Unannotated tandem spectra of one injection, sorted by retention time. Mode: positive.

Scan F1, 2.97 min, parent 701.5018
156.948/71,156.981/70,390.155/79,476.124/87,532.606/86,535.287/82,538.621/71,567.579/78,591.167/71,600.638/70,633.988/70,686.195/76,699.181/89,701.493/999

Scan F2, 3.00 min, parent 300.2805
121.064/40,140.141/138,141.020/39,166.074/38,171.123/45,219.099/60,220.105/77,222.109/144,223.116/35,249.114/37,254.156/37,263.731/91,264.240/38,300.278/999

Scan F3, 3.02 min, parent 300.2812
141.144/58,154.082/34,171.123/36,179.039/33,208.071/41,209.144/54,221.129/35,222.108/106,235.166/79,257.158/37,263.740/35,264.242/36,279.838/36,300.278/999

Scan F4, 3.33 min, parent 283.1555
137.133/81,145.952/96,166.032/87,169.119/88,203.052/85,205.131/999,212.975/87,213.178/83,224.054/92,224.140/96,240.989/103,281.137/135,281.171/277,283.152/547

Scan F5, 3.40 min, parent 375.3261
133.096/90,147.044/98,219.133/94,226.049/90,226.216/182,227.007/94,261.111/90,270.242/999,271.247/205,272.249/92,276.949/105,289.932/124,297.128/94,373.206/119

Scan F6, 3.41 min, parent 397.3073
175.154/71,189.092/63,191.070/63,199.011/65,263.122/77,283.121/69,297.179/66,330.042/66,354.226/89,357.187/68,365.066/75,395.243/71,395.410/68,397.301/999

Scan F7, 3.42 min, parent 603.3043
140.109/155,150.092/143,168.104/113,202.103/132,308.054/107,312.172/111,334.188/107,373.161/102,528.503/136,555.215/117,584.403/109,593.307/999,593.812/362,594.306/183

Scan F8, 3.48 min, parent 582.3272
113.076/144,140.107/239,150.091/193,168.102/270,309.182/166,436.245/150,471.268/160,485.264/204,493.785/251,494.286/160,545.730/131,568.827/150,569.322/142,582.320/999

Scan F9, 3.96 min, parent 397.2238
179.965/64,229.868/82,273.051/62,273.074/88,294.068/62,320.897/117,321.047/65,329.067/61,334.938/67,358.147/71,394.322/61,394.361/85,395.231/65,397.221/999

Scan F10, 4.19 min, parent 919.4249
319.188/561,323.194/506,520.123/506,615.212/671,655.727/616,723.705/630,789.994/999,843.944/739,851.419/588,854.285/684,871.385/479,879.695/493,919.427/876

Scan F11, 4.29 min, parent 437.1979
120.089/45,135.050/44,140.066/46,240.971/54,303.748/49,314.847/52,362.928/43,374.842/49,378.911/53,383.960/43,409.185/47,417.261/46,434.743/44,437.193/999

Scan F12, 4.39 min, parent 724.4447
239.028/99,285.110/78,350.874/63,437.195/999,438.197/234,438.248/60,439.197/141,441.317/72,501.246/65,530.138/67,576.420/72,588.225/83

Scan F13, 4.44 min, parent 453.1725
175.947/817,188.782/953,260.841/795,273.136/999,409.136/817,428.861/931

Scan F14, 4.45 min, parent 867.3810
107.966/44,158.967/43,165.927/47,259.063/48,437.202/51,453.166/999,454.172/408,455.164/192,641.960/41,698.698/42,765.309/50

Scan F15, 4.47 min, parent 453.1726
154.826/38,287.147/51,289.110/40,317.118/42,362.841/44,365.358/39,374.889/48,387.208/43,396.154/63,437.062/59,442.714/72,453.167/999

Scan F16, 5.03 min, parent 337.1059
203.958/78,234.978/88,251.723/117,253.910/78,267.111/158,269.123/90,290.130/90,305.903/97,313.222/80,317.179/140,320.916/82,335.113/130,335.179/82,337.106/999

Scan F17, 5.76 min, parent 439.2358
139.077/60,198.969/62,220.940/62,258.151/69,295.087/84,350.918/62,351.135/67,357.145/91,361.288/63,390.273/73,410.874/91,419.887/62,437.194/171,439.234/999

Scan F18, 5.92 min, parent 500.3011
133.086/80,178.130/35,226.950/71,243.160/38,277.218/45,298.162/38,362.930/56,433.736/35,457.753/37,489.318/54,497.767/37,497.810/43,498.321/68,500.295/999

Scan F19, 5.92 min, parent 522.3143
121.064/67,133.087/88,147.086/90,170.102/75,177.114/93,221.134/68,233.187/68,318.879/72,348.715/80,372.105/67,455.240/72,455.771/75,493.377/87,522.309/999

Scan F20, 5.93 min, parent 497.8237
149.088/566,221.135/611,226.944/943,243.154/999,254.138/466,278.226/599,362.930/621,407.151/488,428.814/466,450.298/644,464.202/621,489.296/766,489.805/966,494.948/488

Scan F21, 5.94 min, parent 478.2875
133.087/22,177.114/20,199.129/25,277.208/18,303.848/13,309.192/17,411.228/27,412.228/13,459.292/16,467.293/17,475.258/15,475.273/20,475.804/20,478.283/999

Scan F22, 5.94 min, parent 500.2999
177.111/45,195.019/44,199.125/49,210.112/45,221.141/44,265.163/46,428.875/44,464.261/50,471.079/45,493.239/57,495.257/54,496.015/52,498.320/129,500.296/999

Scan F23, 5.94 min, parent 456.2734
146.092/31,155.094/37,177.108/41,199.123/32,210.118/39,221.139/33,304.189/36,373.049/36,383.700/33,400.233/36,432.075/35,453.776/30,454.289/32,456.269/999

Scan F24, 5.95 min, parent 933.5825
192.092/59,225.941/53,233.187/66,367.229/50,470.185/80,628.738/54,816.179/64,832.489/54,859.154/53,928.621/64,929.446/62,933.576/999

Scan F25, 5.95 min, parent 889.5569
163.107/50,200.953/56,264.930/59,370.160/47,380.001/52,440.260/49,655.395/56,699.758/55,704.790/47,744.422/61,779.304/52,785.339/52,853.458/55,889.550/999

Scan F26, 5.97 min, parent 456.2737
133.086/24,155.100/10,165.091/16,175.096/9,177.113/28,221.140/15,243.149/10,389.216/19,389.713/16,445.276/11,445.779/9,453.263/15,453.775/9,456.270/999

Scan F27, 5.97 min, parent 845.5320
259.121/32,329.096/24,371.160/24,561.263/23,613.269/24,767.597/29,774.362/31,784.865/25,793.829/23,800.127/25,840.749/23,841.560/38,844.018/28,845.523/999

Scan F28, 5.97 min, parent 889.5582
203.895/22,220.928/27,258.135/22,342.871/22,526.227/21,578.285/19,601.286/22,637.185/19,703.024/19,732.604/20,786.633/21,845.227/22,885.755/19,889.548/999

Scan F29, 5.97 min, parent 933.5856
133.988/620,282.977/896,333.079/603,473.350/637,547.756/999,665.877/654,667.342/792,669.735/672,781.862/758,813.696/637,816.145/637,845.499/637,904.507/637,924.646/965

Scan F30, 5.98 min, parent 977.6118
169.086/76,268.959/57,331.164/58,355.137/57,378.846/58,482.871/57,586.189/86,606.765/58,608.379/64,733.008/58,756.663/67,797.118/57,910.365/67,977.602/999

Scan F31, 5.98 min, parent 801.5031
208.899/18,239.925/19,331.161/31,340.083/19,371.176/20,539.357/20,601.260/20,625.399/20,669.273/20,733.736/18,784.837/22,797.544/33,799.941/23,801.495/999

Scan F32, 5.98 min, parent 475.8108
121.106/483,155.094/426,177.110/802,199.127/581,200.068/418,210.112/761,254.916/434,411.228/590,411.732/761,422.741/450,442.745/491,453.256/459,467.291/975,475.807/999

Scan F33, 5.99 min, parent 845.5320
121.062/12,175.098/10,184.173/10,199.092/10,335.226/9,642.774/10,717.272/11,723.651/10,766.021/9,773.420/10,841.577/16,843.457/11,843.518/10,845.522/999

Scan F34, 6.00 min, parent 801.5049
112.045/6,158.967/9,167.114/6,277.221/7,420.842/6,486.978/8,602.275/6,643.269/6,712.291/6,743.884/7,756.614/7,762.400/14,797.543/9,801.497/999

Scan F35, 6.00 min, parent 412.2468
165.098/12,188.091/11,209.116/15,222.139/11,243.157/12,246.116/14,257.142/11,287.235/10,299.941/11,346.369/12,349.157/11,409.235/18,409.735/22,412.243/999

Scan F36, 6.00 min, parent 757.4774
158.964/9,213.111/9,278.226/9,315.179/10,331.168/9,507.306/10,552.840/9,583.157/11,594.788/10,601.252/11,602.255/9,611.372/13,747.765/11,757.469/999

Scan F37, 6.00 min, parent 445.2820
121.067/497,165.094/335,166.086/294,209.119/250,226.120/261,232.131/361,254.141/267,277.217/297,326.224/285,389.217/999,412.240/561,420.220/361,420.724/350,445.278/300

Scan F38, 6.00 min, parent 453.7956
133.084/207,177.110/177,199.093/227,210.116/215,248.127/155,254.139/152,265.163/187,271.158/162,292.153/152,389.212/999,389.719/320,445.282/455,445.781/225,451.231/162

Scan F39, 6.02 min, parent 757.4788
753.521/8,754.516/6,757.472/999

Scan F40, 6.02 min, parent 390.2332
121.063/28,133.085/26,149.097/21,165.098/21,175.101/19,211.131/21,248.092/19,279.159/19,334.192/21,367.248/20,387.220/34,387.726/74,388.214/25,390.228/999

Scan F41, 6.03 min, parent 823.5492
133.085/248,147.080/160,233.190/315,277.210/157,303.263/111,321.241/134,464.201/128,573.360/132,580.924/111,756.099/130,757.464/594,758.480/432,759.466/187,823.538/999

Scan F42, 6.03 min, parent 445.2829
165.091/314,177.113/120,188.101/172,210.120/150,232.130/244,277.219/120,389.215/150,389.720/132,412.245/999,412.745/431,413.035/117,413.241/226,420.225/150,442.241/197

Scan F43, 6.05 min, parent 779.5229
133.086/278,147.080/89,165.098/73,177.112/111,221.138/118,233.190/231,234.190/78,277.216/215,321.242/93,397.244/82,713.442/258,714.448/114,775.446/71,779.515/999

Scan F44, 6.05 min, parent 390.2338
131.067/13,133.085/13,165.094/11,171.066/14,177.111/19,227.163/13,233.189/16,265.166/15,334.705/11,387.219/42,387.724/53,388.227/52,388.709/10,390.231/999

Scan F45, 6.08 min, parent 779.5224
161.107/64,193.122/71,233.190/183,235.134/65,277.214/150,278.225/74,441.265/77,691.456/63,713.444/999,714.443/491,715.439/116,716.459/96,775.435/100,779.516/554

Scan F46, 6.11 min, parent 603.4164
133.087/318,165.090/98,175.097/97,177.112/162,221.138/145,233.191/118,265.161/77,277.217/297,278.218/77,309.189/99,321.242/107,447.255/75,491.283/357,603.410/999

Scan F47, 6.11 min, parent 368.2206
107.968/34,160.060/36,183.105/36,188.116/44,188.919/32,221.117/35,251.113/37,273.110/46,345.208/42,350.288/33,365.209/99,365.709/182,366.216/62,368.217/999

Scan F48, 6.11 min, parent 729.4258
257.132/661,284.109/596,379.923/645,501.830/629,543.376/725,578.825/902,640.938/886,642.363/758,647.743/629,669.414/934,685.385/999,689.011/629,727.376/629,727.466/870

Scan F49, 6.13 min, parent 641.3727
95.084/22,133.091/24,220.937/21,300.120/21,300.313/22,343.190/21,349.209/21,365.716/20,439.784/22,542.222/22,585.587/21,597.331/34,597.389/22,641.366/999

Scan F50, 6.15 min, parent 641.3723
189.040/52,269.952/23,325.829/29,343.203/33,496.800/26,512.723/24,535.260/24,553.299/28,597.029/24,597.332/87,598.325/40,634.410/24,638.010/39,641.365/999

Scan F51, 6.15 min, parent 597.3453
164.924/25,173.097/26,176.987/26,303.224/22,321.181/33,456.272/21,485.324/21,485.898/23,556.379/25,583.273/31,594.386/21,595.025/21,595.303/25,597.337/999

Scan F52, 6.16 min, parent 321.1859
103.022/69,106.072/49,126.093/49,133.101/61,155.111/56,161.069/63,163.070/47,205.091/63,218.100/63,268.082/45,283.255/45,308.103/63,314.187/55,321.181/999

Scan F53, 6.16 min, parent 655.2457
497.223/93,510.223/68,523.198/123,524.180/84,524.229/92,525.214/68,539.223/134,540.235/114,551.229/97,553.203/184,554.203/172,568.230/361,569.235/155,655.241/999

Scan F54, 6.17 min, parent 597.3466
172.122/25,226.947/20,296.102/21,303.123/26,308.868/21,321.186/27,321.685/33,362.931/22,392.123/24,434.971/25,553.309/29,559.707/21,584.330/21,597.338/999

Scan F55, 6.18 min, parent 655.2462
523.196/106,524.234/78,534.211/96,536.207/67,539.228/112,540.237/106,541.246/80,551.224/97,553.205/112,554.205/82,568.229/316,569.236/185,595.228/58,655.238/999

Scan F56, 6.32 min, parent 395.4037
95.084/69,133.087/59,263.028/65,281.178/52,286.058/72,307.143/52,315.175/52,317.207/55,322.313/54,363.762/53,368.213/52,380.222/59,392.742/68,395.398/999

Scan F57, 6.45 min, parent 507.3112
221.135/999,226.956/641,243.163/654,288.926/790,313.277/592,442.262/604,460.209/863,464.167/617,480.136/641,481.456/629,488.424/629,496.303/679,504.316/617,505.229/617

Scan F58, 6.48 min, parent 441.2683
165.085/45,288.907/44,298.694/47,331.182/48,347.240/45,360.184/43,371.166/68,373.218/52,398.141/43,420.218/43,422.084/44,438.235/45,438.785/47,441.263/999

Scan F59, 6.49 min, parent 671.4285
495.232/82,507.236/69,523.198/76,533.222/110,539.229/87,551.225/160,552.227/87,553.210/124,554.209/82,568.230/238,569.235/147,669.256/999,669.417/834,671.423/112

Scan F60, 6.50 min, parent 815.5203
158.987/560,226.951/959,288.915/640,461.695/573,599.784/586,605.843/626,677.902/666,696.839/826,715.407/600,737.501/613,737.670/626,765.244/680,812.350/640,813.484/999

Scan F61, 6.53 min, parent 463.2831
158.107/66,177.108/52,184.057/51,221.138/120,244.148/51,346.251/70,400.201/57,427.261/59,435.200/62,442.735/69,452.278/55,460.267/101,461.297/62,463.278/999

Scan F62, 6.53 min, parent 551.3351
133.089/87,156.107/50,207.091/47,243.148/60,262.122/57,339.239/53,388.337/49,464.544/51,467.190/63,520.304/47,525.255/47,548.834/49,549.339/193,551.330/999

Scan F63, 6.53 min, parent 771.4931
128.950/38,200.099/38,216.911/38,291.079/52,391.190/41,498.922/44,609.283/49,611.338/42,733.223/47,756.137/41,767.530/53,768.493/60,769.456/40,771.484/999

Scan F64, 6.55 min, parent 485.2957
121.066/14,131.067/12,133.082/13,177.113/15,199.123/14,199.131/13,209.113/14,221.140/20,291.231/12,411.239/14,474.299/37,482.805/29,483.315/20,485.292/999

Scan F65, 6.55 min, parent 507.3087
133.087/40,155.106/29,167.065/34,177.116/35,209.118/58,223.994/28,247.199/33,254.138/32,291.231/31,433.236/46,496.814/40,504.802/47,505.318/50,507.303/999

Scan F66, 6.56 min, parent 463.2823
102.068/25,135.050/23,177.114/32,188.105/22,221.143/25,265.111/23,276.158/23,380.028/23,390.214/25,397.756/22,422.195/23,434.059/23,461.296/22,463.277/999

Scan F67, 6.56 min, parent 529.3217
144.083/22,155.096/26,177.110/27,243.154/17,259.156/19,265.169/26,353.181/17,466.231/17,480.489/18,518.827/41,519.327/25,526.833/29,527.336/26,529.316/999

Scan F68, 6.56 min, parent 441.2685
155.101/54,178.021/38,199.100/39,227.097/36,259.304/41,310.900/45,364.701/36,391.123/41,413.444/37,438.287/39,438.764/41,439.290/40,439.763/36,441.264/999

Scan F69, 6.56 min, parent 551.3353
189.094/58,261.131/50,277.141/53,335.248/49,452.932/57,485.802/54,498.269/49,507.304/57,507.845/49,518.317/52,528.641/57,548.852/92,549.343/179,551.328/999

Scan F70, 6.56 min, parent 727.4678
158.965/31,242.914/31,261.176/31,326.900/34,343.081/30,441.877/36,512.790/32,536.449/31,561.272/47,655.373/32,660.915/35,723.871/31,725.431/51,727.461/999

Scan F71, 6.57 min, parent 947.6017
226.944/58,481.822/42,551.778/42,595.264/39,742.826/39,749.742/43,757.172/41,781.345/46,856.222/44,856.782/46,857.190/40,866.369/48,943.646/54,947.593/999

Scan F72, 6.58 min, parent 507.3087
133.085/20,210.114/9,243.150/16,291.239/9,339.290/9,433.236/13,433.738/8,434.239/9,496.314/21,496.807/22,497.316/9,504.821/17,505.325/17,507.303/999

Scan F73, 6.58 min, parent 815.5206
128.963/17,293.246/16,424.914/17,427.194/17,509.222/21,692.820/16,698.710/16,742.126/16,751.045/23,755.661/19,792.556/24,805.699/18,811.542/17,815.513/999

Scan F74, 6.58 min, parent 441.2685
81.982/13,102.064/14,133.133/15,146.097/14,209.121/14,215.127/16,248.207/13,316.056/14,367.202/26,367.702/15,378.214/13,438.251/23,438.759/13,441.265/999

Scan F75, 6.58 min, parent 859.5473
218.927/24,302.971/23,515.209/18,574.824/18,686.600/21,694.691/18,718.760/28,767.779/21,771.500/19,774.451/20,787.906/23,796.977/20,854.615/20,859.536/999

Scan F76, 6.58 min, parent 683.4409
184.105/32,186.082/28,220.940/25,226.956/30,229.102/30,240.878/35,315.175/28,350.163/31,490.150/32,583.340/25,659.324/30,681.415/69,681.566/27,683.433/999

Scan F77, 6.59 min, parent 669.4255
155.071/43,226.953/43,253.158/44,373.841/41,503.190/44,511.241/41,527.817/46,538.677/49,539.805/43,553.205/42,568.234/77,580.363/43,581.207/43,669.417/999

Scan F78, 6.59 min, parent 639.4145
105.068/51,111.051/50,171.066/61,185.079/91,227.196/47,229.099/50,271.144/61,440.167/48,441.781/50,506.190/50,573.355/47,636.401/50,637.388/160,639.406/999

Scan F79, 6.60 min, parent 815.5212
133.981/7,226.953/12,255.125/8,267.264/8,724.228/8,741.800/8,741.876/8,742.082/7,755.901/7,811.559/15,813.509/8,813.551/10,813.740/7,815.511/999

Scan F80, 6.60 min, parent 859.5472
302.174/17,409.293/13,464.247/14,472.989/16,507.297/15,520.144/16,541.378/14,624.417/14,655.873/14,771.770/14,852.376/14,855.584/15,857.525/14,859.536/999

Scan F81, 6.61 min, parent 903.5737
335.251/18,341.214/24,515.316/29,639.754/21,722.788/18,803.682/18,822.381/18,827.727/18,854.841/20,888.712/19,899.617/34,900.627/26,901.628/19,903.562/999

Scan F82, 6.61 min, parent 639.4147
199.095/335,215.088/746,243.231/397,244.126/342,274.127/301,315.168/287,375.213/322,391.205/376,463.767/281,513.272/411,567.290/294,635.462/281,636.459/397,637.390/999

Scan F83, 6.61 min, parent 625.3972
298.157/68,324.866/54,349.149/63,351.141/55,357.149/61,371.179/61,420.842/60,499.451/74,504.454/58,554.796/74,610.397/58,622.857/66,623.234/60,625.390/999

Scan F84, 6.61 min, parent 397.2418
128.153/46,131.071/49,165.095/57,177.114/77,221.138/53,248.223/50,303.141/40,334.049/41,386.206/45,387.239/51,391.189/42,394.235/57,395.415/50,397.237/999

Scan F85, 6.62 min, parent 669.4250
192.103/70,270.970/66,307.184/64,371.106/71,510.786/68,531.751/64,553.206/82,566.214/70,568.249/70,584.460/75,595.224/75,665.470/70,667.438/64,669.416/999

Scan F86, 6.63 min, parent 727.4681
133.092/7,158.959/8,184.113/7,259.163/6,287.150/6,315.182/6,375.192/6,463.271/8,641.357/6,675.340/6,715.398/6,718.867/7,725.435/7,727.459/999

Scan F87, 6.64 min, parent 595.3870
157.051/30,171.060/38,200.097/29,232.098/29,271.150/37,331.175/47,391.095/35,429.749/36,485.043/34,523.288/42,529.308/31,593.362/65,593.837/34,595.380/999

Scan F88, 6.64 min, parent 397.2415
123.120/34,141.058/36,181.074/56,199.117/44,205.085/35,213.960/32,243.120/38,286.301/32,307.195/41,376.208/36,394.231/42,394.736/48,395.389/67,397.237/999

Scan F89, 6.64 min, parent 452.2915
121.064/524,165.090/569,166.089/442,188.104/725,209.115/352,232.126/577,289.185/356,291.228/332,378.228/430,389.218/712,389.717/377,419.247/999,419.756/774,420.249/356

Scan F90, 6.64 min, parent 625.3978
199.096/53,220.945/53,291.854/45,315.186/65,390.143/45,456.297/46,463.279/47,463.781/53,532.748/69,551.268/50,557.116/51,623.329/53,623.386/50,625.389/999

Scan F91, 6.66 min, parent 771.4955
767.529/5,771.488/999

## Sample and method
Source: Cyanobacteria
Mass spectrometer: maXis
Preparation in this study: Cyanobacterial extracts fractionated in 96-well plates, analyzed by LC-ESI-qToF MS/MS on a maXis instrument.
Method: LC-ESI-qToF MS/MS, maXis
Project: Cyanobacteria
